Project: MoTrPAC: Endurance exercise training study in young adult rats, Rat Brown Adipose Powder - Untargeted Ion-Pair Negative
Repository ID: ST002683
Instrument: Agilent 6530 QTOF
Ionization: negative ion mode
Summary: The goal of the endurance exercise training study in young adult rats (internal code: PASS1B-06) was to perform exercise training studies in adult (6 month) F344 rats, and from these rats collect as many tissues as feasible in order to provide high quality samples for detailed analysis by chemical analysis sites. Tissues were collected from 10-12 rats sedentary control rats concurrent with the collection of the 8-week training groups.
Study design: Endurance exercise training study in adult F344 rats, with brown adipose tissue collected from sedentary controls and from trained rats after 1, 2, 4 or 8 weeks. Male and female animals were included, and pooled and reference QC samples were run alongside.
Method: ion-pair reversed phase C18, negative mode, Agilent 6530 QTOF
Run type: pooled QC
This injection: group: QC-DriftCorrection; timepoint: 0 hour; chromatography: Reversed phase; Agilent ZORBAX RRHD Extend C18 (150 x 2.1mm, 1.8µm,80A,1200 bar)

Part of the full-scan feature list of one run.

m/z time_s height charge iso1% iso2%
986.989 863 2.4e3 - - -
937.990 863 2.3e3 - - -
567.295 864 4.5e3 1 53 -
440.143 864 4.1e3 - - -
1130.009 864 3.5e3 - - -
1122.984 864 3.5e3 - - -
1066.004 864 3.3e3 - - -
1080.004 864 3.3e3 - - -
1118.009 864 3.3e3 - - -
1008.000 864 3.2e3 - - -
1014.001 864 2.8e3 - - -
972.005 864 2.3e3 - - -
1018.276 865 3.6e3 1 48 -
618.274 865 3.6e3 - - -
1042.003 865 3.4e3 - - -
1180.010 865 3.4e3 - - -
1050.011 865 3.3e3 - - -
1126.005 865 3.2e3 - - -
250.135 865 3.1e3 - - -
961.991 865 3.0e3 - - -
965.998 865 2.8e3 - - -
1019.999 865 2.7e3 - - -
919.991 865 2.6e3 - - -
1010.005 865 2.5e3 - - -
943.994 865 2.4e3 - - -
397.123 865 2.4e3 - - -
390.296 865 2.2e3 - - -
806.987 866 1.2e4 1 29 18
503.296 866 8.6e3 - - -
948.238 866 7.5e3 1 45 -
1146.886 866 6.0e3 1 27 -
309.142 866 5.3e3 1 28 -
379.142 866 3.9e3 - - -
1150.010 866 3.8e3 - - -
1104.008 866 3.5e3 - - -
1110.007 866 3.2e3 - - -
1176.012 866 3.1e3 - - -
1046.003 866 3.0e3 - - -
1132.008 866 3.0e3 - - -
1026.002 866 2.9e3 - - -
1023.997 866 2.8e3 - - -
977.982 866 2.8e3 - - -
993.996 866 2.8e3 - - -
951.995 866 2.7e3 - - -
970.220 866 2.4e3 - - -
949.997 866 2.4e3 - - -
586.306 866 2.3e3 - - -
967.996 866 2.2e3 - - -
891.964 867 1.0e4 1 31 -
872.195 867 6.9e3 1 43 22
503.363 867 6.8e3 - - -
702.246 867 6.5e3 1 37 -
520.269 867 6.5e3 - - -
787.220 867 6.5e3 1 43 -
1061.912 867 5.9e3 - - -
957.167 867 5.2e3 1 45 21
354.213 867 5.1e3 - - -
595.290 867 4.8e3 1 41 -
1042.141 867 4.1e3 1 55 34
1127.114 867 4.0e3 1 57 39
1086.008 867 3.2e3 - - -
1072.006 867 3.1e3 - - -
1134.008 867 2.8e3 - - -
999.996 867 2.5e3 - - -
1132.993 867 2.3e3 - - -
617.273 868 6.5e3 - - -
1061.999 868 3.6e3 - - -
985.993 868 3.3e3 - - -
929.994 868 2.2e3 - - -
976.942 869 8.7e3 - - -
1174.008 869 3.6e3 - - -
472.321 870 4.3e3 - - -
328.186 870 3.3e3 - - -
997.996 870 3.0e3 - - -
1052.002 870 2.9e3 - - -
1016.001 870 2.9e3 - - -
945.995 870 2.5e3 - - -
1049.999 871 2.9e3 - - -
1120.000 871 2.8e3 1 80 -
1162.993 871 2.5e3 - - -
1062.985 871 2.3e3 - - -
1044.294 872 1.0e4 1 45 -
388.232 872 7.2e3 1 30 -
291.186 872 5.1e3 - - -
280.148 872 4.8e3 - - -
1066.274 872 3.5e3 1 37 -
1192.008 872 3.1e3 - - -
1083.997 872 2.9e3 - - -
295.218 872 2.7e3 - - -
564.295 873 7.7e3 - - -
1158.006 873 2.8e3 - - -
581.313 874 6.9e3 - - -
283.231 874 5.8e3 - - -
611.359 874 5.2e3 - - -
974.261 874 4.0e3 1 50 -
998.255 874 2.6e3 - - -
683.235 875 9.9e3 1 32 25
768.209 875 5.0e3 - - -
1075.954 875 4.6e3 - - -
853.184 875 3.4e3 - - -
283.253 875 3.2e3 - - -
991.984 875 3.1e3 - - -
995.999 875 2.4e3 - - -
1013.989 875 2.4e3 - - -
938.156 875 2.2e3 - - -
529.315 876 7.1e3 - - -
990.966 876 6.7e3 - - -
1160.918 876 3.7e3 - - -
1118.001 876 2.4e3 - - -
1029.991 876 2.2e3 - - -
905.988 877 8.1e3 1 31 -
505.330 877 7.9e3 1 26 -
227.195 877 7.2e3 - - -
389.295 877 5.8e3 - - -
494.314 877 4.1e3 1 39 -
737.415 877 3.4e3 - - -
688.204 877 3.2e3 - - -
565.310 877 3.0e3 - - -
570.308 877 2.8e3 - - -
527.311 877 2.8e3 - - -
126.984 877 2.3e3 - - -
646.310 878 1.0e4 - - -
745.446 878 8.9e3 1 43 -
280.155 878 6.6e3 - - -
518.254 878 5.9e3 - - -
323.160 878 5.9e3 - - -
844.924 878 5.2e3 - - -
901.236 878 5.0e3 1 44 -
652.062 878 5.0e3 - - -
398.135 878 4.5e3 - - -
543.352 878 4.5e3 - - -
754.500 878 4.3e3 - - -
494.279 878 3.8e3 1 43 -
767.428 878 3.5e3 - - -
979.454 878 3.1e3 - - -
483.110 878 2.8e3 - - -
293.171 878 2.5e3 - - -
631.290 878 2.2e3 - - -
773.179 878 2.2e3 - - -
1155.157 879 4.3e3 1 48 36
986.213 879 4.0e3 - - -
752.475 879 3.6e3 - - -
374.154 879 3.6e3 - - -
822.012 879 3.0e3 1 58 -
558.417 879 2.8e3 - - -
297.236 879 2.5e3 - - -
1070.186 880 6.6e3 1 47 22
809.572 880 5.6e3 1 55 19
1020.310 880 4.1e3 1 52 -
1000.283 881 7.9e3 1 39 -
506.193 881 6.5e3 - - -
731.289 881 6.1e3 1 52 -
824.534 881 5.9e3 1 66 28
734.395 881 5.6e3 - - -
489.352 881 4.4e3 - - -
685.415 881 3.0e3 - - -
611.301 881 2.8e3 - - -
565.321 881 2.7e3 - - -
284.142 881 2.6e3 - - -
360.216 881 2.5e3 - - -
900.236 882 1.1e4 - - -
821.012 882 1.1e4 - - -
393.162 882 1.0e4 - - -
979.997 882 9.5e3 - - -
985.211 882 8.6e3 - - -
647.313 882 4.8e3 1 35 -
603.296 882 4.3e3 - - -
1064.432 882 3.7e3 - - -
1149.410 882 2.8e3 1 54 -
578.366 882 2.4e3 - - -
529.279 883 1.0e4 1 29 -
526.305 883 5.5e3 - - -
555.334 883 4.5e3 1 46 -
323.166 883 4.0e3 - - -
737.045 883 3.0e3 - - -
789.478 883 2.4e3 - - -
397.219 884 9.9e3 - - -
540.304 884 8.4e3 1 34 22
643.276 884 8.0e3 - - -
474.335 884 4.5e3 - - -
474.253 884 4.0e3 1 34 -
568.341 884 4.0e3 - - -
481.247 884 3.1e3 - - -
475.330 884 2.3e3 - - -
477.310 884 2.3e3 - - -
808.574 885 8.8e3 1 60 -
1044.156 885 6.9e3 1 40 -
441.244 885 6.0e3 - - -
1129.132 885 6.0e3 - - -
567.343 885 5.2e3 - - -
562.285 885 5.2e3 - - -
579.295 885 5.0e3 - - -
953.428 885 4.9e3 1 58 32
931.446 885 4.5e3 1 70 -
1038.403 885 4.2e3 - - -
1123.378 885 3.2e3 - - -
271.224 885 2.8e3 - - -
528.464 885 2.6e3 - - -
576.319 885 2.4e3 - - -
959.181 886 9.4e3 1 43 -
701.277 886 5.7e3 - - -
894.928 886 4.8e3 - - -
485.270 886 3.8e3 - - -
996.724 886 2.7e3 - - -
570.318 886 2.6e3 1 52 -
1075.975 886 2.6e3 - - -
493.330 886 2.2e3 - - -
522.294 888 1.0e4 1 30 -
571.842 888 6.6e3 - - -
470.255 888 5.2e3 - - -
826.771 888 3.9e3 - - -
253.212 888 3.7e3 - - -
911.745 888 2.9e3 - - -
1046.326 888 2.4e3 - - -
323.189 890 9.9e3 - - -
531.272 890 9.6e3 1 37 -
130.944 890 7.6e3 - - -
494.331 890 2.7e3 - - -
829.294 890 2.7e3 1 53 -
868.519 891 9.9e3 1 49 -
552.333 891 7.1e3 - - -
775.276 891 6.4e3 - - -
607.328 891 5.8e3 - - -
451.267 891 5.7e3 - - -
755.211 891 4.5e3 - - -
225.186 891 4.4e3 - - -
920.027 891 4.4e3 - - -
848.452 891 4.1e3 1 48 -
411.239 891 3.8e3 - - -
669.296 891 2.8e3 - - -
1018.406 891 2.8e3 - - -
933.428 891 2.8e3 - - -
637.363 891 2.2e3 - - -
976.306 892 9.7e3 1 41 22
690.298 892 8.7e3 - - -
826.470 892 8.0e3 1 47 -
407.188 892 6.9e3 - - -
557.385 892 6.4e3 - - -
673.358 892 6.1e3 - - -
592.253 892 5.9e3 - - -
378.157 892 3.9e3 - - -
852.584 892 2.5e3 1 51 -
653.373 892 2.4e3 - - -
592.301 892 2.3e3 - - -
561.257 893 8.5e3 1 27 -
929.495 893 7.1e3 1 50 20
921.232 893 5.3e3 - - -
802.471 893 4.6e3 1 45 -
1014.472 893 4.0e3 1 60 -
998.288 893 2.7e3 - - -
335.190 893 2.6e3 - - -
402.258 893 2.2e3 - - -
751.277 894 9.7e3 - - -
836.256 894 7.7e3 - - -
531.348 894 7.6e3 1 32 -
566.331 894 6.1e3 - - -
1005.006 894 3.6e3 1 44 -
297.244 894 3.5e3 - - -
568.315 894 3.1e3 - - -
1091.189 894 3.0e3 - - -
588.315 894 2.9e3 - - -
1089.992 894 2.7e3 - - -
503.334 894 2.6e3 - - -
1099.450 894 2.5e3 1 62 -
367.217 895 8.8e3 - - -
835.050 895 7.0e3 1 24 -
303.233 895 5.3e3 1 31 -
594.300 895 4.1e3 1 58 -
609.257 896 1.1e4 1 25 -
651.376 896 9.1e3 1 52 -
750.072 896 8.8e3 1 30 14
714.298 896 6.2e3 1 35 -
694.235 896 5.8e3 1 27 -
843.313 896 5.7e3 1 41 -
892.517 896 5.5e3 1 65 -
850.470 896 5.0e3 - - -
1026.321 896 4.6e3 1 56 -
758.336 896 4.6e3 - - -
435.211 896 3.9e3 - - -
1013.269 896 3.7e3 - - -
674.361 896 3.6e3 1 44 -
928.291 896 3.6e3 1 58 -
779.212 896 3.4e3 - - -
944.942 896 3.2e3 - - -
872.453 896 3.1e3 - - -
552.275 896 2.8e3 - - -
436.253 896 2.7e3 - - -
864.189 896 2.7e3 - - -
592.393 896 2.5e3 - - -
506.349 896 2.4e3 - - -
884.254 896 2.3e3 - - -
972.371 897 8.9e3 1 46 -
1002.322 897 7.7e3 1 41 26
811.515 897 7.2e3 1 52 -
833.496 897 3.7e3 - - -
706.286 897 3.2e3 - - -
799.278 897 3.1e3 - - -
161.093 897 2.7e3 - - -
205.083 897 2.5e3 - - -
825.234 897 2.5e3 - - -
918.472 897 2.4e3 1 48 -
826.469 898 7.1e3 - - -
411.243 898 5.7e3 - - -
482.349 898 5.5e3 - - -
528.274 898 5.3e3 - - -
953.495 898 4.8e3 1 66 -
483.273 898 4.4e3 - - -
740.257 898 3.9e3 - - -
485.324 898 3.8e3 - - -
986.606 898 2.8e3 - - -
1038.471 898 2.7e3 1 68 -
860.254 899 1.1e4 1 34 12
1043.611 899 9.8e3 1 66 19
670.234 899 9.6e3 1 37 -
1148.652 899 8.4e3 1 58 -
526.293 899 8.3e3 - - -
687.324 899 6.9e3 1 37 -
755.212 899 6.7e3 1 29 -
945.231 899 6.1e3 1 45 -
1114.624 899 5.5e3 - - -
684.349 899 5.3e3 1 38 -
1030.209 899 4.2e3 1 36 -
1091.647 899 4.2e3 - - -
840.189 899 4.2e3 - - -
1128.587 899 4.0e3 - - -
213.186 899 3.4e3 - - -
1115.184 899 2.9e3 - - -
925.167 899 2.5e3 - - -
854.503 899 2.5e3 - - -
1010.143 899 2.4e3 - - -
741.245 900 7.7e3 1 41 -
826.225 900 6.8e3 1 24 -
653.294 900 5.7e3 - - -
455.270 900 3.5e3 - - -
911.201 900 2.8e3 - - -
996.178 900 2.6e3 - - -
1052.336 901 1.1e4 1 54 20
1124.652 901 1.1e4 1 68 25
655.421 901 9.1e3 1 44 -
557.362 901 8.6e3 1 29 -
1019.610 901 7.2e3 1 61 25
543.307 901 6.6e3 - - -
1090.621 901 6.0e3 - - -
1175.599 901 3.9e3 - - -
540.332 901 3.8e3 - - -
731.211 901 3.6e3 1 30 -
1104.587 901 3.4e3 - - -
546.285 901 2.8e3 - - -
816.187 901 2.5e3 - - -
970.353 901 2.5e3 - - -
1074.318 901 2.3e3 1 52 -
663.324 902 1.1e4 1 39 10
1185.630 902 1.1e4 1 71 26
995.610 902 1.1e4 1 55 19
660.349 902 1.0e4 1 37 -
646.233 902 6.3e3 1 25 -
1097.677 902 4.4e3 - - -
504.310 902 4.2e3 1 46 -
845.519 902 3.4e3 1 49 -
1081.589 902 3.3e3 - - -
1165.567 902 2.6e3 1 68 -
564.337 902 2.2e3 - - -
522.291 903 4.7e3 - - -
1176.162 903 4.5e3 1 35 -
271.228 903 4.3e3 - - -
558.291 903 4.0e3 - - -
830.502 903 3.9e3 1 46 -
1006.207 904 8.1e3 1 33 -
858.532 904 7.5e3 1 50 21
1091.186 904 5.5e3 1 34 -
349.206 904 5.1e3 - - -
496.265 904 5.0e3 - - -
447.215 904 4.1e3 - - -
943.509 904 2.6e3 1 64 -
1050.319 905 9.3e3 1 43 -
433.236 905 6.7e3 1 22 -
251.202 905 6.4e3 - - -
496.231 905 4.9e3 - - -
604.360 905 4.2e3 - - -
671.353 905 3.3e3 1 41 -
425.181 905 3.1e3 - - -
471.264 905 2.8e3 - - -
1116.635 905 2.5e3 1 63 -
767.259 906 8.1e3 1 35 -
852.238 906 6.0e3 1 34 -
611.272 906 3.6e3 1 32 -
679.304 906 3.6e3 - - -
937.214 906 3.5e3 - - -
472.303 906 2.6e3 - - -
975.499 906 2.3e3 1 78 -
1072.301 906 2.2e3 1 40 -
631.337 907 1.2e4 1 32 13
307.195 907 1.1e4 1 17 -
647.320 907 5.2e3 - - -
628.362 907 4.2e3 1 48 -
567.291 907 3.7e3 - - -
1076.653 907 2.8e3 1 49 -
464.278 907 2.3e3 - - -
648.336 907 2.2e3 - - -
452.278 908 1.2e4 1 35 -
